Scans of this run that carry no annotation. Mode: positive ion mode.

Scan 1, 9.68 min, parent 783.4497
621.4071 / 6
533.2704 / 6
519.2939 / 7
507.2529 / 8
492.2622 / 7
491.2548 / 14
315.1880 / 8
313.2665 / 5
291.1961 / 6
185.0773 / 5
184.0731 / 100
104.1061 / 5
86.0998 / 5

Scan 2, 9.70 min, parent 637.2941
607.2615 / 4
582.2476 / 39
581.2443 / 100
553.2679 / 7
552.2736 / 33
551.2694 / 5
537.2424 / 8
526.1821 / 11
525.1821 / 61
469.1178 / 16
394.0913 / 9
393.0875 / 54
338.0295 / 5
337.0218 / 69
239.0451 / 8
147.1157 / 13

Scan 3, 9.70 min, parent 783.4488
533.2711 / 26
520.2875 / 7
519.2982 / 19
508.2557 / 9
507.2556 / 44
493.2725 / 7
492.2636 / 27
491.2603 / 82
335.2635 / 10
316.1968 / 9
315.1922 / 21
307.2292 / 13
305.2125 / 7
243.0770 / 7
233.1896 / 6
231.1716 / 12
184.0729 / 100
121.1004 / 7

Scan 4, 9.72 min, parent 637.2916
583.2484 / 6
582.2448 / 32
581.2433 / 100
552.2727 / 11
526.1805 / 14
525.1793 / 48
469.1177 / 11
394.0889 / 7
393.0853 / 53
338.0249 / 5
337.0233 / 51
295.1086 / 5
239.0476 / 8
147.1162 / 13

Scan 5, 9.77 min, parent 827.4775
825.5421 / 33
566.5579 / 80
549.2712 / 68
519.2913 / 100
519.2465 / 34
305.2236 / 30

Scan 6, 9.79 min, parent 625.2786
623.2859 / 8
623.0319 / 31
622.0291 / 100
591.2582 / 5
558.0192 / 5
541.0065 / 4
540.0054 / 15
531.2388 / 4
477.9885 / 6
393.9706 / 4

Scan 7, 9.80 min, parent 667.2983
637.3071 / 5
636.2959 / 14
635.2905 / 35
623.0221 / 8
622.0278 / 47
603.2549 / 14
577.2821 / 10
576.2649 / 38
575.2643 / 100
547.2472 / 6
543.4003 / 6
541.4159 / 5
496.2614 / 7
495.2654 / 4
487.2093 / 6
227.1375 / 5
209.0849 / 6
149.1329 / 4

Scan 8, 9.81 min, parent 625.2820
623.2841 / 7
623.0322 / 31
622.0291 / 100
558.0164 / 6
540.0077 / 15
477.9911 / 6
475.9953 / 4

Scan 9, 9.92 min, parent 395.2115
331.1783 / 15
229.0373 / 13
213.0403 / 13
203.0155 / 14
199.0253 / 30
191.0022 / 30
189.0056 / 74
185.0458 / 16
185.0092 / 25
181.0492 / 17
177.0021 / 30
174.9895 / 100
173.0069 / 41
170.9969 / 26
148.9604 / 13
142.9956 / 26
131.0013 / 34
116.9775 / 19

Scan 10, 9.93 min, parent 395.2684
213.0385 / 20
203.0178 / 20
199.0262 / 31
190.9992 / 32
189.0051 / 91
185.0086 / 17
181.0474 / 25
177.0049 / 42
176.9832 / 34
174.9914 / 100
173.0082 / 48
170.9921 / 33
167.0358 / 20
158.9925 / 25
157.0156 / 21
148.9600 / 22
116.9835 / 22
116.9691 / 16

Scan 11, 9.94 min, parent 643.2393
641.4155 / 100
640.4174 / 66
582.2286 / 30
553.2173 / 32
537.2295 / 67
335.2620 / 50
315.0988 / 30
307.1511 / 93
301.2069 / 34
275.1954 / 30
249.1818 / 33
223.1699 / 39
223.0702 / 30
123.0380 / 31
109.0621 / 30

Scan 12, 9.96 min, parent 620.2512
594.2783 / 6
593.2755 / 17
562.2533 / 14
561.2507 / 45
558.0175 / 32
541.0106 / 9
540.0060 / 100
533.2544 / 11
477.9892 / 40
475.9945 / 21
457.9831 / 7
455.9872 / 20
415.9732 / 14
413.9784 / 12
393.9705 / 22
351.9585 / 8
331.9541 / 11
289.9446 / 6

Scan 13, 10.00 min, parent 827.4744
665.4428 / 6
571.4641 / 10
566.5509 / 5
550.2614 / 9
549.2759 / 29
520.2914 / 28
519.2938 / 100
519.1756 / 6
335.2642 / 6
332.1937 / 6
331.1967 / 9
291.1919 / 6
235.1272 / 4
197.0780 / 8
185.0357 / 4
127.0406 / 7
125.0964 / 4
107.0822 / 6

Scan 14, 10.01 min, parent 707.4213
597.4835 / 17
546.4001 / 12
545.3823 / 39
429.2108 / 13
336.2533 / 12
335.2604 / 71
285.1695 / 14
267.1593 / 15
261.2194 / 17
212.1373 / 15
211.1324 / 47
193.1210 / 76
186.0754 / 12
185.0787 / 23
184.0737 / 100
175.1125 / 12
147.1156 / 11
135.1179 / 10

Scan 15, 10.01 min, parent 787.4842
785.4772 / 12
784.4745 / 16
626.4532 / 7
625.4446 / 12
622.2772 / 6
607.4258 / 5
491.2548 / 8
336.2579 / 4
335.2602 / 12
291.1874 / 7
274.1896 / 4
273.1872 / 13
227.1264 / 6
189.1125 / 4
185.0740 / 11
184.0717 / 100
147.1158 / 7
109.0955 / 6

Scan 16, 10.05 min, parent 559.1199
359.0611 / 22
358.0660 / 36
357.0676 / 91
356.0723 / 25
302.0576 / 42
301.0619 / 64
300.0569 / 23
299.0623 / 58
288.0103 / 19
287.0069 / 100
286.0089 / 44
285.0087 / 49
281.0494 / 20
227.0392 / 43
226.0414 / 58
225.0435 / 63
224.0636 / 33
223.0638 / 46

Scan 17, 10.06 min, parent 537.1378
371.0998 / 13
357.0644 / 18
356.0714 / 32
355.0699 / 100
303.0206 / 13
301.0573 / 13
300.0626 / 20
299.0612 / 70
287.0096 / 12
286.0090 / 24
285.0100 / 83
281.0488 / 12
266.9974 / 18
226.0439 / 13
225.0430 / 60
224.0651 / 11
223.0628 / 60
167.0543 / 9

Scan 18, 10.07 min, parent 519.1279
415.0337 / 7
361.0316 / 7
359.0306 / 9
346.9690 / 8
345.9758 / 7
344.9743 / 27
301.0627 / 13
300.0625 / 29
299.0614 / 100
283.0276 / 21
282.0577 / 6
281.0506 / 19
240.0966 / 7
239.0934 / 13
225.0416 / 23
167.0542 / 44
150.0453 / 6
149.0427 / 17

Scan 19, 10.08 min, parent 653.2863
653.2791 / 7
622.2720 / 24
621.2736 / 48
620.2535 / 7
619.2567 / 6
589.2403 / 16
587.2178 / 9
562.2564 / 47
561.2471 / 100
560.2392 / 12
559.2336 / 27
547.2301 / 8
534.2380 / 6
529.2209 / 9
519.2390 / 7
502.1948 / 5
487.2227 / 7
472.1824 / 5

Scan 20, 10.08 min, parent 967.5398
828.5075 / 53
827.4837 / 100
711.3095 / 82
621.5573 / 38
553.2518 / 43
336.1065 / 36
212.1404 / 35

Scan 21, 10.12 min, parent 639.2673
607.2562 / 12
581.2662 / 9
580.2629 / 22
579.2631 / 5
567.2523 / 7
566.2466 / 27
565.2428 / 100
563.2332 / 5
537.2497 / 4
521.2490 / 10
503.2483 / 10
480.2484 / 15
479.2466 / 5
466.2314 / 7
465.2288 / 15

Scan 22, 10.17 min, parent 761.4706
582.4485 / 15
581.4249 / 35
335.2583 / 47
247.1719 / 14
229.1601 / 22
201.1623 / 62
185.0753 / 14
184.0725 / 100
173.1349 / 11
159.1152 / 14
149.0947 / 37
135.0832 / 13
133.1008 / 13
131.0840 / 25
121.0978 / 14
119.0852 / 25
107.0824 / 13
105.0667 / 11

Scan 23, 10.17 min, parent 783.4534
783.4628 / 100
520.2946 / 8
519.2899 / 9
505.2363 / 12
303.0675 / 4
214.1265 / 5
185.0826 / 8
184.0731 / 96
107.0782 / 6

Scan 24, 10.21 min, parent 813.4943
810.5918 / 5
535.2842 / 17
520.3070 / 5
519.2902 / 30
497.3141 / 6
337.2694 / 5
185.0792 / 5
184.0717 / 100

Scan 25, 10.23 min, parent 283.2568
256.8877 / 37
228.8914 / 50
215.8850 / 37
210.8922 / 72
167.0805 / 32
143.0019 / 36
135.1119 / 65
125.0793 / 35
121.0967 / 56
116.1056 / 68
115.9633 / 56
107.0842 / 89
102.0909 / 65
100.1060 / 32
97.0630 / 100
95.0846 / 40
93.0616 / 68
81.0683 / 63

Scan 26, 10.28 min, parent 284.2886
256.8881 / 26
249.8598 / 19
246.9020 / 20
233.8982 / 29
230.8624 / 24
228.8956 / 54
217.8886 / 34
186.1896 / 32
174.8628 / 25
148.9599 / 24
133.9791 / 35
116.9696 / 21
115.9581 / 23
111.0815 / 21
102.0908 / 100
100.0725 / 22
98.9722 / 19

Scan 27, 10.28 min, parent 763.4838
583.4348 / 23
308.2300 / 31
307.2262 / 100
277.2128 / 18
259.2061 / 16
211.1546 / 8
187.1478 / 10
185.0787 / 10
184.0750 / 27
157.0982 / 9
149.1286 / 9
147.1129 / 8
135.1155 / 12
133.1007 / 10
125.0954 / 8
121.0990 / 18
107.0836 / 11
95.0872 / 10

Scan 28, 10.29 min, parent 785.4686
783.4635 / 9
535.2847 / 16
492.2643 / 14
491.2624 / 45
317.2117 / 5
313.2766 / 5
307.2332 / 4
185.0773 / 9
184.0729 / 100

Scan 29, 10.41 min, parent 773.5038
612.4671 / 44
611.4678 / 100
336.2618 / 23
335.2572 / 96
334.2466 / 20
333.2445 / 41
261.2178 / 22
260.2105 / 17
259.2057 / 91
241.1936 / 26
184.0725 / 23
175.1469 / 17
173.1300 / 13
171.1162 / 15
161.1315 / 25
159.1167 / 14
147.1170 / 20
133.1003 / 16

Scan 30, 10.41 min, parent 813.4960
536.2955 / 11
535.2869 / 36
520.2937 / 17
519.2952 / 66
335.2608 / 5
333.2446 / 5
317.2104 / 8
185.0793 / 9
184.0719 / 100

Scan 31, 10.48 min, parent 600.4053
440.2898 / 17
427.2833 / 11
352.2386 / 11
340.2373 / 28
325.2207 / 12
313.2149 / 11
287.1973 / 12
247.1673 / 12
234.1628 / 10
222.1556 / 16
221.1522 / 100
203.1415 / 24
190.1355 / 10
181.1203 / 12
171.1160 / 9
165.0896 / 42
159.1164 / 10
145.0990 / 11

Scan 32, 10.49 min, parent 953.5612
814.5114 / 74
813.5101 / 100
793.5414 / 40
724.4016 / 27
697.3399 / 33
659.3626 / 43
184.0690 / 31
168.9682 / 27

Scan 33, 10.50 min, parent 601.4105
440.2905 / 14
352.2394 / 12
340.2391 / 26
325.2167 / 9
299.2005 / 11
287.1999 / 16
247.1686 / 16
234.1608 / 9
222.1559 / 17
221.1529 / 100
203.1428 / 30
181.1223 / 13
165.0896 / 50
163.1110 / 9
159.1161 / 10
157.1003 / 14
147.0788 / 11
145.1001 / 12

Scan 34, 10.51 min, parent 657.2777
626.2711 / 31
625.2646 / 59
614.3060 / 43
613.3019 / 100
598.2788 / 41
597.2733 / 68
581.2762 / 38
570.2756 / 23
554.2864 / 20
553.2796 / 28
538.2551 / 36
537.2473 / 88
522.2659 / 16
521.2501 / 27
511.2687 / 37
510.2602 / 30
495.2496 / 20
494.2631 / 24

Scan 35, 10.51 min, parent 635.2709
622.0200 / 5
609.2958 / 6
608.3026 / 5
607.2911 / 37
607.2417 / 6
603.2580 / 8
577.2803 / 11
576.2632 / 44
575.2643 / 100
561.2597 / 5
548.2773 / 7
547.2758 / 17
488.2176 / 5
475.2146 / 7
474.1993 / 7
445.2085 / 6
221.1548 / 9
181.1197 / 6

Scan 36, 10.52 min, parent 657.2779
626.2656 / 30
625.2629 / 67
614.3042 / 34
613.3026 / 90
598.2734 / 50
597.2710 / 82
581.2717 / 59
554.2808 / 23
553.2775 / 45
538.2546 / 47
537.2507 / 100
522.2628 / 27
521.2577 / 27
511.2661 / 59
510.2603 / 44
509.2559 / 26
495.2407 / 23
494.2574 / 22

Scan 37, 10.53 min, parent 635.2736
608.2902 / 9
607.2901 / 23
603.2559 / 5
589.2512 / 6
579.2685 / 6
577.2715 / 10
576.2646 / 32
575.2648 / 100
548.2725 / 11
547.2706 / 22
501.2277 / 6
487.2158 / 5
475.2095 / 9
473.2257 / 5
473.1906 / 4
447.2185 / 8

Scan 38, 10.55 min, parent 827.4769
825.5161 / 13
825.4595 / 14
810.4857 / 33
809.4879 / 66
729.4177 / 41
703.3934 / 30
628.4647 / 13
550.2715 / 14
549.2860 / 17
549.2680 / 13
520.2938 / 26
519.2936 / 100
332.1913 / 21
331.1884 / 46
259.2096 / 16
185.0412 / 25
184.0733 / 23
133.1015 / 14

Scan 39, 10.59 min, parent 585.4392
567.4382 / 45
335.2574 / 71
307.2248 / 100
261.2233 / 49
259.2051 / 43
215.1789 / 47
175.1467 / 50
173.1323 / 69
171.1143 / 47
161.1315 / 44
159.1149 / 61
149.1324 / 52
147.1168 / 78
145.0999 / 60
135.1146 / 55
133.1016 / 42
123.1155 / 40
121.0996 / 67

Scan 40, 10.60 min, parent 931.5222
770.4858 / 10
769.4897 / 22
683.3505 / 7
682.3456 / 24
681.3439 / 33
655.3296 / 11
654.3141 / 35
653.3156 / 100
519.2943 / 6
491.2618 / 6
365.1030 / 9
336.2608 / 8
335.2635 / 6
307.2260 / 7

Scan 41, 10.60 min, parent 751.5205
589.4826 / 10
336.2601 / 13
333.2408 / 39
314.2785 / 12
313.2723 / 66
308.2293 / 9
307.2222 / 11
260.2090 / 13
259.2044 / 100
241.1951 / 21
231.2105 / 12
175.1454 / 11
161.1318 / 10
149.1251 / 8
147.1158 / 12
133.0998 / 15
121.1000 / 10
95.0835 / 8

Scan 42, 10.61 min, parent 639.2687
637.4206 / 47
637.2908 / 21
622.2681 / 29
621.2747 / 37
595.2896 / 18
580.2630 / 40
579.2590 / 56
553.2719 / 32
552.2714 / 100
537.2466 / 17
536.2750 / 33
535.2672 / 52
508.2796 / 23
507.2765 / 24
504.2434 / 22
503.2426 / 45
492.2183 / 19
465.2318 / 20

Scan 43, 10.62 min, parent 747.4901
585.4571 / 23
336.2566 / 13
335.2580 / 84
308.2303 / 19
307.2266 / 100
261.2221 / 25
259.2054 / 16
215.1776 / 18
187.1456 / 12
173.1322 / 21
161.1314 / 15
159.1149 / 13
147.1160 / 24
145.0997 / 14
135.1159 / 21
133.1001 / 18
121.0990 / 26
109.0980 / 13

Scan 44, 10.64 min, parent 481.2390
425.2094 / 81
425.1838 / 100
321.1503 / 41
307.2311 / 58
304.1246 / 65
275.0800 / 52
228.2364 / 54
227.0377 / 61
225.0397 / 58
203.0184 / 76
199.0242 / 80
191.0029 / 79
189.0055 / 63
176.9841 / 83
174.9867 / 45
172.9890 / 42
155.0695 / 46
140.9819 / 62

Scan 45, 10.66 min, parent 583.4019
558.0186 / 20
222.1576 / 19
221.1534 / 100
203.1422 / 46
185.1304 / 25
173.1312 / 30
169.0983 / 19
165.0904 / 88
159.1147 / 23
147.1162 / 26
145.0990 / 43
135.1165 / 32
133.0991 / 29
131.0829 / 21
121.0996 / 23
119.0842 / 32
107.0834 / 26
95.0812 / 21

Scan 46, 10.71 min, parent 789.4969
787.1495 / 9
611.4543 / 8
610.4482 / 16
609.4468 / 21
349.2454 / 13
336.2610 / 25
335.2588 / 100
276.2045 / 7
275.1913 / 12
247.2073 / 9
229.1977 / 5
220.1763 / 10
219.1745 / 66
184.0724 / 83
177.1279 / 8
161.1375 / 6
159.1140 / 7
107.0792 / 5

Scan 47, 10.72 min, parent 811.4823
519.2890 / 5
184.0719 / 100

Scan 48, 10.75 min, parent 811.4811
808.5396 / 5
533.2726 / 17
520.2969 / 9
519.2961 / 24
315.1919 / 8
185.0757 / 7
184.0717 / 100

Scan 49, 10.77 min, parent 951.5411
813.4971 / 25
812.4937 / 41
811.4991 / 100
811.0735 / 19
659.3556 / 31
607.3975 / 21

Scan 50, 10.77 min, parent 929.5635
589.4754 / 15
588.4690 / 34
587.4695 / 83
350.2403 / 11
349.2386 / 34
314.2739 / 11
313.2737 / 68
276.2031 / 12
275.1982 / 64
239.2358 / 6
220.1781 / 13
219.1734 / 100
219.1431 / 6
149.1280 / 7
147.1118 / 6
145.1007 / 13
133.1010 / 6
105.0672 / 8

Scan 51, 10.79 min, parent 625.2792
623.2847 / 7
623.0316 / 31
622.0287 / 100
606.2801 / 4
605.2757 / 8
573.2496 / 6
558.0167 / 5
546.2573 / 6
545.2548 / 17
540.0056 / 16
477.9888 / 7
475.9931 / 4
393.9702 / 4

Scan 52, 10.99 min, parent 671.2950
640.2821 / 20
639.2834 / 52
628.3178 / 38
627.3157 / 100
612.2893 / 47
611.2856 / 82
596.2966 / 33
595.2904 / 50
567.2905 / 32
552.2693 / 50
551.2677 / 81
536.2787 / 19
526.2880 / 21
525.2814 / 53
524.2755 / 31
510.2592 / 21
509.2659 / 22
508.2784 / 29

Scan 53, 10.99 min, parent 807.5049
551.2818 / 6
497.3099 / 5
184.0722 / 100

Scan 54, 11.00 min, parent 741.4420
741.4514 / 100
631.4465 / 5
630.4373 / 13
630.3875 / 6
629.4425 / 39
613.4481 / 7
571.4683 / 6
492.2647 / 10
491.2621 / 39
307.2256 / 12
306.2768 / 11
295.1867 / 6
277.1772 / 8
277.1461 / 6
249.1326 / 6
185.0378 / 5
184.0725 / 22
135.1207 / 5

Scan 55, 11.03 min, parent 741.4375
630.4357 / 12
629.4336 / 22
493.2655 / 5
492.2633 / 23
491.2613 / 100
469.2790 / 4
308.2339 / 5
307.2233 / 11
306.2766 / 5
277.1800 / 6
243.0828 / 5
184.0720 / 10
137.0575 / 4

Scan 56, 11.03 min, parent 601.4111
340.2392 / 17
313.2160 / 11
287.1977 / 13
222.1552 / 16
221.1525 / 100
211.1478 / 10
203.1429 / 34
181.1240 / 10
173.1335 / 11
171.1185 / 13
165.0896 / 66
163.1122 / 11
157.1000 / 17
151.0743 / 16
147.0800 / 16
145.0992 / 16
121.1011 / 11
119.0848 / 10

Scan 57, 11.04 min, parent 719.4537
590.4512 / 25
589.4419 / 37
313.2790 / 12
309.2322 / 13
308.2249 / 18
307.2271 / 55
305.2108 / 13
295.1877 / 11
278.1804 / 16
277.1797 / 100
249.1840 / 22
233.1851 / 20
231.1742 / 29
221.1897 / 12
203.1751 / 12
137.0596 / 18
135.1138 / 12
95.0843 / 11

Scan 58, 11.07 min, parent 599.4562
599.4634 / 21
352.2375 / 15
299.1964 / 17
221.1530 / 100
209.1315 / 13
207.1386 / 15
203.1427 / 38
197.1298 / 14
183.1153 / 17
181.1202 / 20
173.1313 / 16
165.0899 / 52
163.1110 / 13
160.0877 / 16
157.0994 / 19
145.1010 / 25
133.0993 / 16
119.0846 / 21

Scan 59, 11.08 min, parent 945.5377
682.3561 / 51
681.3388 / 100
667.3465 / 92
585.4116 / 82
210.0815 / 54

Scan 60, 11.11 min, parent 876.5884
858.6046 / 5
696.5451 / 7
535.4870 / 8
534.4909 / 16
518.5009 / 7
517.4812 / 16
516.4800 / 38
504.4755 / 8
280.2607 / 14
272.2567 / 17
263.2550 / 12
262.2538 / 100
251.2090 / 6
250.2580 / 4
245.2287 / 6
233.2292 / 5
197.0783 / 4
184.0741 / 8

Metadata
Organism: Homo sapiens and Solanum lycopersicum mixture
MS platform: maXis
Preparation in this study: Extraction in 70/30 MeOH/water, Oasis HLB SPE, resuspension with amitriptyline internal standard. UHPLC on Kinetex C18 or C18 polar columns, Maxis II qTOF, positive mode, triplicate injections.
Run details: extract: 70/30 methanol/water, SPE Oasis HLB; material: mixture of human serum (NIST SRM 1950), human fecal extracts and tomato seedling extract; serum percent: 25
Data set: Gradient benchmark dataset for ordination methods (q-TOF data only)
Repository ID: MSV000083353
